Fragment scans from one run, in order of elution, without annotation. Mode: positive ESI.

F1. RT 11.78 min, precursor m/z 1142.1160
# high [over 50%]
842.8287 868.8456 1125.0834
# mid [10 to 50%]
840.8088 870.8552 1142.1099
# low [up to 10%]
264.2688 586.5859 756.7158 784.7477 844.8455 896.8786

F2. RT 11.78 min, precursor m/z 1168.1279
# high [over 50%]
868.8458 1151.1024
# mid [10 to 50%]
866.8289 870.8611 894.8607 896.8771
# low [up to 10%]
612.6061

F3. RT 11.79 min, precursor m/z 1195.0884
# high [over 50%]
895.8645 1178.1216 1195.0814
# mid [10 to 50%]
893.8501 894.8653 897.8768
# low [up to 10%]
612.6014 613.6064 892.8391 896.8763

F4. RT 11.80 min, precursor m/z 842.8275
# high [over 50%]
842.8276
# mid [10 to 50%]
264.2697 586.5909
# low [up to 10%]
236.2377 392.3907 521.4579 543.4415 545.4565 547.4756 571.4676 597.4873 599.5059 614.6286 825.6964

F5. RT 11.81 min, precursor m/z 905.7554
# high [over 50%]
604.5340 605.5436 606.5494
# mid [10 to 50%]
603.5322 632.5643
# low [up to 10%]
577.5154 578.5195 608.5649 631.5640 888.8007

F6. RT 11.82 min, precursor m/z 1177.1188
# high [over 50%]
894.8586 1177.1045
# mid [10 to 50%]
612.6044 892.8418 896.8713
# low [up to 10%]
262.2541

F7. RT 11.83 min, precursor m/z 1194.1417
# high [over 50%]
894.8591 1177.1102
# mid [10 to 50%]
892.8430 896.8729
# low [up to 10%]
612.6055

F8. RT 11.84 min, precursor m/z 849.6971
# high [over 50%]
550.4899 575.5001 576.5050
# mid [10 to 50%]
549.4849 551.4954 552.5045 577.5145 578.5198 604.5358
# low [up to 10%]
603.5291 832.7435 849.6844

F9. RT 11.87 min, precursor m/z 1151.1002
# high [over 50%]
868.8409 894.8588 1151.0864
# mid [10 to 50%]
782.7361 866.8285 870.8576 896.8738
# low [up to 10%]
262.2535 264.2686 586.5869 612.6019 614.6237 810.7679

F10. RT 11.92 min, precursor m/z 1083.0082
# high [over 50%]
1082.9935
# mid [10 to 50%]
783.7224 785.7354
# low [up to 10%]
575.4991 601.5186 673.6216 731.6963 781.7150 809.7278 811.7415 811.7588 1065.9252 1065.9589 1065.9978

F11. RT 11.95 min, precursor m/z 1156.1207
# high [over 50%]
856.8400 1139.0980
# mid [10 to 50%]
854.8283 858.8607 882.8630 1156.1259
# low [up to 10%]
600.6182 784.7431 784.7759 872.8555 873.8591 873.8951 884.8798 898.8909

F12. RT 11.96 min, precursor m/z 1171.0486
# high [over 50%]
1154.1134
# mid [10 to 50%]
603.5312 871.7921 871.8583 897.8754
# low [up to 10%]
589.5504 591.5723 605.5488 870.8703 1153.1179

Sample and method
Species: Homo sapiens
Time: 7 days
Method: positive ion mode
Material: white adipose tissue
Dose: 1 uM
Title: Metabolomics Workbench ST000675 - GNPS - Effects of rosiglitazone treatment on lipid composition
